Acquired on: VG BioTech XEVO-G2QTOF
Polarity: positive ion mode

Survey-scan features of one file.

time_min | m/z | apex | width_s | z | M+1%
3.12 | 707.195 | 6.1e2 | 1 | - | -
3.12 | 691.179 | 5.7e2 | 0 | - | -
3.12 | 301.039 | 5.1e2 | 5 | - | -
3.12 | 171.102 | 5.8e2 | 3 | - | -
3.13 | 601.082 | 5.8e2 | 2 | - | -
3.13 | 580.270 | 5.7e2 | 5 | - | -
3.13 | 273.058 | 7.7e2 | 3 | 1 | 20
3.13 | 461.230 | 6.4e2 | 3 | 1 | 36
3.15 | 433.143 | 6.4e2 | 3 | - | -
3.15 | 219.151 | 4.6e2 | 2 | - | -
3.15 | 762.101 | 4.5e2 | 3 | - | -
3.15 | 693.197 | 5.6e2 | 3 | - | -
3.16 | 175.148 | 7.5e2 | 2 | - | -
3.16 | 595.206 | 9.4e2 | 2 | - | -
3.16 | 219.148 | 4.9e2 | 1 | - | -
3.16 | 517.143 | 8.2e2 | 1 | 1 | 22
3.16 | 449.111 | 7.1e2 | 2 | - | -
3.16 | 264.125 | 6.1e2 | 2 | - | -
3.16 | 595.259 | 1.2e3 | 3 | - | -
3.16 | 691.185 | 6.7e2 | 1 | - | -
3.16 | 401.171 | 5.1e2 | 1 | - | -
3.16 | 387.202 | 4.6e2 | 1 | - | -
3.16 | 393.154 | 4.3e2 | 1 | - | -
3.16 | 595.201 | 9.1e2 | 1 | - | -
3.16 | 597.180 | 5.6e2 | 1 | - | -
3.16 | 357.101 | 5.5e2 | 1 | - | -
3.16 | 222.121 | 4.5e2 | 3 | - | -
3.17 | 191.143 | 4.8e2 | 5 | - | -
3.17 | 133.064 | 6.9e2 | 2 | - | -
3.17 | 449.106 | 6.5e2 | 2 | - | -
3.17 | 343.079 | 4.6e2 | 1 | - | -
3.17 | 607.150 | 7.1e2 | 1 | - | -
3.17 | 707.194 | 6.2e2 | 1 | 1 | 53
3.17 | 693.204 | 4.5e2 | 1 | - | -
3.17 | 402.183 | 1.2e3 | 4 | 2 | 44
3.17 | 595.242 | 5.6e2 | 1 | - | -
3.18 | 227.164 | 8.1e2 | 3 | - | -
3.18 | 337.083 | 4.6e2 | 1 | - | -
3.18 | 325.071 | 9.5e2 | 3 | - | -
3.18 | 225.148 | 1.0e3 | 4 | - | -
3.18 | 303.099 | 9.8e2 | 2 | - | -
3.19 | 393.150 | 5.1e2 | 1 | - | -
3.19 | 221.120 | 9.3e2 | 1 | - | -
3.19 | 209.121 | 6.6e2 | 1 | - | -
3.19 | 495.213 | 5.9e2 | 1 | - | -
3.19 | 607.148 | 5.8e2 | 2 | - | -
3.19 | 535.146 | 9.2e2 | 2 | - | -
3.19 | 209.153 | 9.0e2 | 5 | 1 | 14
3.19 | 303.103 | 7.4e2 | 2 | - | -
3.20 | 451.206 | 4.7e2 | 2 | - | -
3.20 | 495.221 | 6.8e2 | 1 | 1 | 23
3.20 | 871.227 | 5.8e2 | 2 | - | -
3.20 | 289.154 | 4.6e2 | 1 | - | -
3.20 | 443.217 | 9.0e2 | 2 | 1 | 26
3.20 | 693.192 | 4.5e2 | 1 | - | -
3.20 | 443.227 | 1.1e3 | 1 | - | -
3.20 | 444.167 | 6.7e2 | 3 | - | -
3.20 | 595.270 | 7.8e2 | 2 | - | -
3.20 | 191.108 | 5.4e2 | 3 | - | -
3.20 | 312.120 | 5.3e2 | 2 | - | -
3.20 | 440.146 | 4.3e2 | 1 | - | -
3.21 | 475.187 | 5.5e2 | 1 | - | -
3.21 | 691.187 | 4.9e2 | 2 | - | -
3.21 | 393.059 | 4.4e2 | 2 | - | -
3.21 | 495.216 | 8.7e2 | 1 | - | -
3.21 | 641.166 | 7.8e2 | 3 | - | -
3.21 | 693.193 | 5.3e2 | 1 | - | -
3.21 | 691.198 | 4.2e2 | 1 | - | -
3.22 | 440.150 | 8.4e2 | 2 | - | -
3.22 | 596.262 | 5.1e2 | 3 | - | -
3.22 | 323.126 | 5.1e2 | 2 | - | -
3.22 | 531.152 | 6.8e2 | 3 | - | -
3.22 | 641.176 | 5.6e2 | 3 | - | -
3.22 | 312.126 | 5.1e2 | 2 | - | -
3.22 | 443.234 | 4.9e2 | 2 | - | -
3.22 | 131.087 | 4.3e2 | 2 | - | -
3.22 | 475.179 | 8.6e2 | 2 | - | -
3.22 | 229.156 | 7.6e2 | 1 | - | -
3.22 | 353.082 | 6.5e2 | 1 | - | -
3.22 | 685.227 | 6.2e2 | 2 | - | -
3.22 | 422.140 | 5.6e2 | 1 | - | -
3.22 | 110.019 | 5.0e2 | 3 | - | -
3.22 | 131.084 | 4.2e2 | 2 | - | -
3.23 | 158.961 | 8.0e2 | 10 | - | -
3.23 | 208.142 | 6.1e2 | 1 | - | -
3.23 | 517.132 | 5.0e2 | 2 | - | -
3.23 | 339.102 | 4.2e2 | 1 | - | -
3.23 | 353.089 | 5.7e2 | 2 | - | -
3.23 | 685.248 | 4.4e2 | 1 | - | -
3.23 | 229.154 | 7.1e2 | 2 | - | -
3.23 | 549.168 | 4.2e2 | 1 | - | -
3.24 | 339.106 | 4.2e2 | 1 | - | -
3.24 | 189.126 | 4.5e2 | 1 | - | -
3.24 | 277.116 | 5.2e2 | 2 | - | -
3.24 | 475.182 | 4.4e2 | 1 | - | -
3.24 | 180.101 | 4.4e2 | 3 | - | -
3.25 | 495.220 | 8.0e2 | 4 | - | -
3.25 | 209.151 | 5.2e2 | 2 | - | -
3.25 | 446.181 | 4.5e2 | 1 | - | -
3.25 | 208.142 | 7.9e2 | 1 | - | -
